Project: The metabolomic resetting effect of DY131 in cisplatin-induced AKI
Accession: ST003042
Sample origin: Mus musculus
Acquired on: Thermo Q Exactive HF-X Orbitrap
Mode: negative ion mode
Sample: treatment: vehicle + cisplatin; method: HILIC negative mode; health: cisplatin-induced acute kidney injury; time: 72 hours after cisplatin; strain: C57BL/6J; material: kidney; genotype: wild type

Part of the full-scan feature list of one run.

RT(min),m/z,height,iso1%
3.95,330.069,5.8e5,-
3.97,557.136,3.2e5,-
3.98,142.050,1.7e7,6
3.98,283.081,2.5e6,-
4.00,357.105,4.8e5,-
4.00,308.098,4.0e5,-
4.01,89.023,2.0e8,4
4.01,187.041,5.3e6,-
4.01,186.044,1.2e6,-
4.01,87.007,7.4e5,-
4.01,179.055,7.1e5,-
4.01,221.012,5.2e5,-
4.01,92.033,3.9e5,-
4.03,230.996,5.8e5,-
4.03,201.037,3.2e5,-
4.06,188.092,2.9e6,-
4.10,142.050,3.3e6,-
4.10,131.070,3.4e5,-
4.10,246.991,3.2e5,-
4.12,103.039,6.7e7,4
4.12,201.056,9.6e5,-
4.15,100.021,4.3e5,-
4.20,151.060,7.1e5,-
4.26,261.007,1.6e6,10
4.27,132.011,2.5e6,4
4.29,230.996,1.5e7,9
4.29,119.034,3.5e6,-
4.32,246.991,7.9e5,-
4.35,261.007,1.3e6,-
4.38,115.039,5.9e5,-
4.38,112.987,3.5e5,-
4.40,243.061,2.5e6,9
4.40,153.029,4.3e5,-
4.41,186.076,1.7e6,8
4.41,619.288,1.1e6,33
4.41,175.983,4.9e5,-
4.43,155.045,6.1e5,8
4.43,122.975,3.0e5,-
4.44,114.935,4.6e5,-
4.46,230.996,9.4e5,8
4.48,524.298,4.7e5,25
4.52,278.088,1.0e6,11
4.52,260.077,3.8e5,-
4.54,341.083,2.2e6,10
4.54,314.064,8.1e5,10
4.55,599.319,1.0e6,27
4.60,283.077,3.3e5,-
4.66,115.002,5.4e5,-
4.73,164.070,6.6e6,9
4.76,152.995,1.5e7,3
4.76,432.090,8.8e5,14
4.77,282.084,2.4e6,-
4.77,203.082,7.1e5,11
4.82,130.086,2.6e7,6
4.82,133.105,1.8e6,-
4.82,278.088,8.3e5,11
4.82,260.077,3.1e5,-
4.83,293.208,8.1e5,-
4.83,364.282,4.7e5,-
4.85,222.134,9.7e6,9
4.85,224.165,5.2e5,-
4.89,188.092,2.0e6,8
4.89,218.102,1.1e6,8
4.89,176.092,6.9e5,-
4.91,152.995,6.4e6,3
4.97,182.031,7.3e5,5
4.99,341.083,3.1e5,10
5.02,226.083,4.7e5,10
5.05,135.970,5.2e5,-
5.06,217.002,1.7e6,-
5.06,201.024,6.7e5,12
5.06,158.045,3.3e5,-
5.08,160.060,5.5e6,6
5.08,116.034,2.0e6,-
5.08,232.118,4.7e5,-
5.08,142.050,4.2e5,-
5.11,115.002,6.9e5,-
5.14,182.031,9.4e5,7
5.16,148.043,1.2e6,-
5.17,181.071,4.6e5,-
5.22,215.032,1.4e6,-
5.23,128.034,2.2e6,-
5.23,242.051,9.5e5,7
5.23,160.060,8.8e5,-
5.23,367.104,3.3e5,-
5.25,235.082,2.8e6,9
5.28,251.017,5.6e5,-
5.30,124.006,1.5e8,2
5.30,249.022,6.3e6,-
5.30,79.956,2.3e6,-
5.30,499.051,6.6e5,-
5.30,304.070,4.3e5,-
5.31,185.021,4.2e6,4
5.33,146.045,7.9e5,-
5.34,404.192,8.0e5,-
5.36,260.023,3.4e5,-
5.37,128.034,4.7e7,6
5.37,308.098,2.3e6,12
5.39,367.104,4.7e5,-
5.40,116.070,9.6e6,5
